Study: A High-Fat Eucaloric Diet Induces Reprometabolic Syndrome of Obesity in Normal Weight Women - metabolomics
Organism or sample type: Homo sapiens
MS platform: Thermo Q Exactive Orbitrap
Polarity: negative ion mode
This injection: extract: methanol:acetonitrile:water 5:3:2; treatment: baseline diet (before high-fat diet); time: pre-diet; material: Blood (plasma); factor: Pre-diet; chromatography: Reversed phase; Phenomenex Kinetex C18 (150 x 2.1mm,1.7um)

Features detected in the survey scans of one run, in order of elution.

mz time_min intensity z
269.176 2.07 8.5e4 -
436.284 2.07 6.4e4 -
552.331 2.07 6.2e4 -
319.195 2.07 5.9e4 -
835.532 2.07 5.7e4 -
377.255 2.07 4.2e4 -
580.362 2.07 2.7e5 1
431.177 2.07 2.3e5 -
285.066 2.07 1.9e5 -
224.027 2.07 1.4e5 -
225.025 2.07 1.2e5 -
155.107 2.07 9.6e4 -
299.187 2.07 7.8e4 -
422.257 2.07 7.4e4 -
525.282 2.07 6.9e4 -
91.021 2.07 5.5e4 -
446.140 2.07 4.7e4 -
157.900 2.07 4.5e4 -
501.111 2.08 1.1e5 -
286.203 2.08 9.9e4 -
291.161 2.08 7.6e4 -
248.960 2.08 8.4e4 -
271.192 2.09 1.4e5 -
448.167 2.09 7.3e4 -
164.950 2.09 5.5e4 -
162.953 2.09 3.1e5 -
480.311 2.09 5.1e4 -
239.165 2.10 1.5e5 -
371.139 2.10 1.5e5 -
295.192 2.10 7.4e4 -
371.226 2.10 6.1e4 -
132.019 2.10 5.2e4 -
419.152 2.11 3.2e5 1
282.208 2.11 3.1e5 1
119.034 2.11 3.0e5 -
468.191 2.11 2.0e5 -
421.263 2.11 1.9e5 -
359.263 2.11 1.6e5 -
167.107 2.11 1.6e5 -
828.577 2.11 7.7e4 1
357.229 2.11 6.2e4 -
367.198 2.11 6.2e4 -
858.527 2.11 6.1e4 -
223.134 2.11 5.5e4 -
391.234 2.11 5.4e4 -
197.191 2.11 5.0e4 -
359.245 2.11 5.0e4 -
842.592 2.11 4.8e4 -
313.166 2.11 4.1e4 -
277.145 2.11 1.4e5 -
435.279 2.11 7.5e4 -
497.168 2.11 7.0e4 -
207.139 2.11 6.2e4 -
155.045 2.11 5.2e4 -
219.102 2.12 9.2e4 -
313.079 2.12 4.0e4 -
193.123 2.12 2.6e5 -
385.171 2.12 1.3e5 -
339.236 2.12 8.8e4 -
506.137 2.12 6.5e4 -
233.155 2.12 5.6e4 -
168.989 2.12 4.6e4 -
243.197 2.13 2.6e5 -
417.268 2.13 2.5e5 -
444.198 2.13 2.0e5 -
353.184 2.13 9.8e4 -
371.066 2.13 9.0e4 -
448.170 2.13 8.7e4 -
347.226 2.13 5.2e4 -
205.123 2.13 1.0e5 -
588.331 2.13 9.3e4 -
211.134 2.14 2.4e5 -
420.287 2.14 9.3e4 -
129.975 2.14 7.7e4 -
256.846 2.14 5.8e4 -
502.112 2.14 5.1e4 -
351.181 2.14 4.6e4 -
229.181 2.15 3.1e5 -
309.207 2.15 1.6e5 -
357.247 2.15 1.3e5 -
467.251 2.15 1.1e5 -
404.256 2.15 1.1e5 -
116.924 2.15 8.2e4 -
481.266 2.15 7.4e4 -
433.152 2.15 1.6e5 -
460.206 2.15 1.2e5 -
425.131 2.15 9.6e4 -
521.390 2.15 9.3e4 -
297.207 2.15 7.5e4 -
427.182 2.15 7.0e4 -
505.160 2.15 6.8e4 -
168.077 2.15 6.6e4 -
469.193 2.15 6.3e4 -
435.242 2.15 5.9e4 -
830.496 2.15 4.9e4 -
473.218 2.16 3.1e5 1
285.207 2.16 2.5e5 -
602.347 2.16 5.5e4 -
253.217 2.17 7.5e4 -
817.581 2.17 8.9e4 -
371.244 2.17 7.8e4 -
110.023 2.17 7.1e4 -
724.529 2.18 9.0e4 -
84.725 2.18 7.1e4 -
431.177 2.18 1.5e5 -
504.164 2.18 1.4e5 -
225.149 2.18 1.0e5 -
217.073 2.18 6.2e4 -
315.075 2.19 3.4e5 -
91.021 2.19 3.1e5 -
297.047 2.19 1.6e5 -
253.181 2.19 1.3e5 -
359.084 2.19 1.2e5 -
149.054 2.19 7.0e4 -
249.089 2.19 6.4e4 -
257.212 2.20 9.4e4 -
72.992 2.20 6.4e4 -
411.385 2.21 8.1e4 -
126.066 2.21 7.1e4 -
778.565 2.21 6.4e4 -
93.027 2.21 6.3e4 -
255.197 2.21 1.6e5 -
353.209 2.21 1.4e5 -
343.268 2.21 9.4e4 -
468.235 2.21 8.5e4 -
793.551 2.21 7.1e4 -
688.582 2.21 6.0e4 -
257.176 2.22 2.7e5 -
437.291 2.22 1.5e5 -
390.277 2.22 1.2e5 -
451.307 2.22 1.1e5 -
406.308 2.22 6.9e4 -
861.550 2.22 6.3e4 -
315.254 2.22 1.1e5 -
241.181 2.23 3.0e5 -
531.248 2.23 1.4e5 -
421.300 2.23 9.7e4 -
85.173 2.23 6.9e4 -
392.309 2.23 6.8e4 -
158.974 2.23 6.5e4 -
347.263 2.23 5.0e4 -
453.322 2.23 2.2e5 -
367.214 2.23 2.1e5 -
501.435 2.23 1.3e5 -
449.295 2.23 1.2e5 -
299.223 2.23 1.0e5 -
389.257 2.23 6.4e4 -
110.023 2.23 5.8e4 -
239.126 2.24 1.5e5 -
405.304 2.24 2.6e5 -
392.293 2.24 1.1e5 -
481.354 2.24 7.7e4 -
295.228 2.25 2.2e5 -
611.405 2.25 8.8e4 -
267.137 2.25 6.9e4 -
237.149 2.26 1.6e5 -
268.095 2.26 8.6e4 -
135.038 2.26 7.6e4 -
267.197 2.26 6.8e4 -
341.174 2.26 1.6e5 -
307.194 2.26 1.4e5 -
227.201 2.26 1.1e5 -
221.154 2.26 8.5e4 -
271.228 2.27 3.4e5 -
112.050 2.27 2.8e5 -
110.071 2.27 2.7e5 -
93.044 2.27 2.4e5 -
139.050 2.27 2.1e5 -
152.082 2.27 1.7e5 -
162.086 2.27 1.5e5 -
232.120 2.27 1.3e5 -
139.061 2.27 1.2e5 -
206.104 2.27 1.2e5 -
125.071 2.27 1.1e5 -
255.136 2.27 1.1e5 -
141.066 2.27 1.0e5 -
123.038 2.27 9.7e4 -
139.069 2.27 9.2e4 -
188.082 2.27 9.1e4 -
221.104 2.27 8.1e4 -
84.019 2.27 7.1e4 -
164.093 2.27 7.1e4 -
148.087 2.27 1.5e5 -
473.385 2.28 9.7e4 -
521.259 2.28 1.8e5 -
468.235 2.28 9.7e4 -
87.044 2.28 6.6e4 -
137.054 2.29 1.2e5 -
861.550 2.29 7.8e4 -
105.018 2.29 7.4e4 -
85.173 2.29 6.2e4 -
106.036 2.30 2.5e5 -
313.239 2.30 2.0e5 -
126.030 2.30 8.4e4 -
166.040 2.30 2.3e5 -
167.037 2.30 1.4e5 -
149.008 2.31 9.7e4 -
136.087 2.31 8.5e4 -
169.061 2.31 7.6e4 -
163.098 2.32 1.6e5 -
126.066 2.32 1.1e5 -
492.282 2.32 1.0e5 -
545.264 2.32 1.0e5 -
467.233 2.32 3.0e5 -
426.188 2.32 1.8e5 -
215.093 2.32 1.5e5 -
271.131 2.32 8.8e4 -
347.262 2.32 7.6e4 -
298.143 2.32 7.3e4 -
375.319 2.32 7.3e4 -
154.040 2.33 1.1e5 -
231.088 2.33 9.8e4 -
178.081 2.33 9.4e4 -
294.111 2.33 8.7e4 -
220.084 2.33 8.6e4 -
218.068 2.33 8.6e4 -
202.109 2.33 3.3e5 -
174.066 2.33 3.2e5 -
175.098 2.33 2.8e5 -
226.110 2.33 2.6e5 -
280.132 2.33 2.4e5 -
229.120 2.33 2.1e5 -
199.098 2.33 2.0e5 -
292.132 2.33 1.6e5 -
190.109 2.33 1.6e5 -
172.051 2.33 1.4e5 -
236.094 2.33 1.4e5 -
281.127 2.33 1.3e5 -
217.120 2.33 1.2e5 -
256.132 2.33 1.1e5 -
213.097 2.33 1.1e5 -
209.083 2.33 9.9e4 -
283.228 2.33 9.2e4 -
234.099 2.33 9.0e4 -
281.116 2.33 8.1e4 -
253.096 2.33 7.9e4 -
295.143 2.34 1.3e5 -
268.095 2.34 1.2e5 -
228.108 2.34 1.1e5 -
332.138 2.34 1.1e5 -
228.125 2.34 1.1e5 -
211.098 2.34 1.1e5 -
235.074 2.34 1.0e5 -
273.111 2.34 9.5e4 -
212.069 2.34 8.6e4 -
214.084 2.34 8.5e4 -
243.136 2.34 8.0e4 -
168.056 2.34 6.5e4 -
470.286 2.35 1.7e5 -
409.262 2.35 8.4e4 -
329.288 2.36 1.0e5 -
192.077 2.37 2.0e5 -
219.088 2.37 1.7e5 -
779.518 2.37 1.7e5 -
473.385 2.37 1.3e5 -
147.074 2.37 1.3e5 -
77.013 2.37 1.1e5 -
116.931 2.37 1.1e5 -
174.041 2.37 1.0e5 -
112.039 2.37 1.0e5 -
180.033 2.37 8.0e4 -
127.014 2.37 7.7e4 -
197.083 2.37 3.4e5 -
203.093 2.37 3.1e5 -
160.087 2.37 1.8e5 -
257.212 2.37 1.5e5 -
296.127 2.37 1.4e5 -
319.143 2.37 1.3e5 -
317.127 2.37 1.3e5 -
149.071 2.37 1.1e5 -
227.068 2.37 1.0e5 -
186.086 2.37 9.1e4 -
141.019 2.37 8.6e4 -
320.138 2.37 8.4e4 -
185.065 2.37 7.6e4 -
326.188 2.37 7.3e4 -
688.582 2.37 6.9e4 -
527.254 2.38 1.3e5 -
446.242 2.38 8.6e4 -
116.034 2.39 7.8e4 -
249.186 2.40 2.2e5 -
253.084 2.40 1.2e5 -
161.913 2.40 6.0e4 -
529.466 2.41 2.2e5 -
607.443 2.41 2.0e5 -
267.158 2.41 1.4e5 -
290.116 2.41 1.2e5 -
230.068 2.41 1.1e5 -
614.359 2.41 9.1e4 -
521.396 2.41 8.6e4 -
299.259 2.41 3.1e5 -
456.270 2.41 2.0e5 -
780.520 2.41 1.1e5 -
509.261 2.41 1.1e5 -
275.202 2.41 1.0e5 -
463.343 2.41 9.8e4 -
212.069 2.41 8.2e4 -
125.071 2.41 8.2e4 -
535.274 2.42 1.3e5 -
189.097 2.42 1.1e5 -
168.077 2.42 1.0e5 -
273.111 2.42 9.6e4 -
217.109 2.42 8.3e4 -
117.027 2.42 8.2e4 -
361.278 2.43 9.8e4 -
612.332 2.43 8.5e4 -
170.071 2.44 2.7e5 -
222.078 2.44 2.3e5 -
125.054 2.44 2.1e5 -
151.070 2.44 1.9e5 -
263.105 2.44 1.6e5 -
94.028 2.44 1.5e5 -
218.068 2.44 1.1e5 -
212.057 2.44 1.1e5 -
106.010 2.44 1.1e5 -
186.067 2.44 1.0e5 -
244.120 2.44 9.5e4 -
168.056 2.44 8.9e4 -
253.096 2.44 8.9e4 -
205.966 2.44 8.8e4 -
185.070 2.44 8.5e4 -
299.202 2.44 1.6e5 -
313.239 2.45 6.7e4 -
513.238 2.45 1.6e5 -
312.172 2.45 1.0e5 -
253.217 2.45 8.7e4 -
445.239 2.46 3.3e5 -
444.245 2.46 2.4e5 -
492.282 2.46 1.2e5 -
223.028 2.46 1.1e5 -
483.369 2.46 9.8e4 -
673.482 2.46 6.8e4 -
595.494 2.47 5.9e4 -
301.217 2.47 3.2e5 -
101.059 2.47 1.2e5 -
135.038 2.47 9.7e4 -
113.071 2.47 8.5e4 -
212.069 2.47 7.9e4 -
347.263 2.47 7.2e4 -
193.072 2.48 2.6e5 -
251.202 2.48 2.6e5 -
227.068 2.48 1.4e5 -
144.043 2.48 1.2e5 -
188.082 2.48 1.2e5 -
213.097 2.48 1.1e5 -
178.081 2.48 1.0e5 -
139.069 2.48 9.9e4 -
135.074 2.48 9.8e4 -
184.070 2.48 9.5e4 -
230.068 2.48 8.9e4 -
273.111 2.48 8.7e4 -
140.939 2.48 8.6e4 -
136.070 2.48 8.5e4 -
136.014 2.48 8.5e4 -
176.065 2.48 8.3e4 -
169.061 2.48 6.9e4 -
209.058 2.48 6.7e4 -
97.003 2.49 1.1e5 -
72.992 2.49 7.4e4 -
116.034 2.49 7.4e4 -
253.104 2.49 6.3e4 -
259.095 2.50 1.0e5 -
211.098 2.50 8.2e4 -
186.067 2.50 8.2e4 -
92.013 2.50 6.8e4 -
112.998 2.50 6.7e4 -
256.095 2.51 7.8e4 -
255.136 2.51 7.2e4 -
190.081 2.51 5.6e4 -
149.035 2.51 7.0e4 -
206.068 2.51 7.0e4 -
517.390 2.52 1.6e5 -
294.111 2.52 1.4e5 -
267.100 2.52 1.3e5 -
409.262 2.52 1.1e5 -
211.081 2.52 1.1e5 -
389.283 2.52 1.1e5 -
317.127 2.52 9.5e4 -
256.132 2.52 9.2e4 -
209.083 2.52 8.0e4 -
253.096 2.52 7.3e4 -
265.096 2.52 7.1e4 -
465.359 2.52 1.1e5 -
607.513 2.53 1.8e5 -
323.223 2.53 1.2e5 -
685.490 2.53 1.2e5 -
112.039 2.54 9.6e4 -
171.102 2.55 2.4e5 -
239.202 2.55 1.7e5 -
375.269 2.55 1.5e5 -
507.191 2.55 1.3e5 -
347.263 2.55 9.7e4 -
688.581 2.55 9.2e4 -
449.295 2.55 8.6e4 -
803.565 2.55 8.4e4 -
389.288 2.55 7.7e4 -
93.824 2.55 6.2e4 -
597.368 2.56 3.0e5 -
377.274 2.56 2.1e5 -
127.014 2.56 1.0e5 -
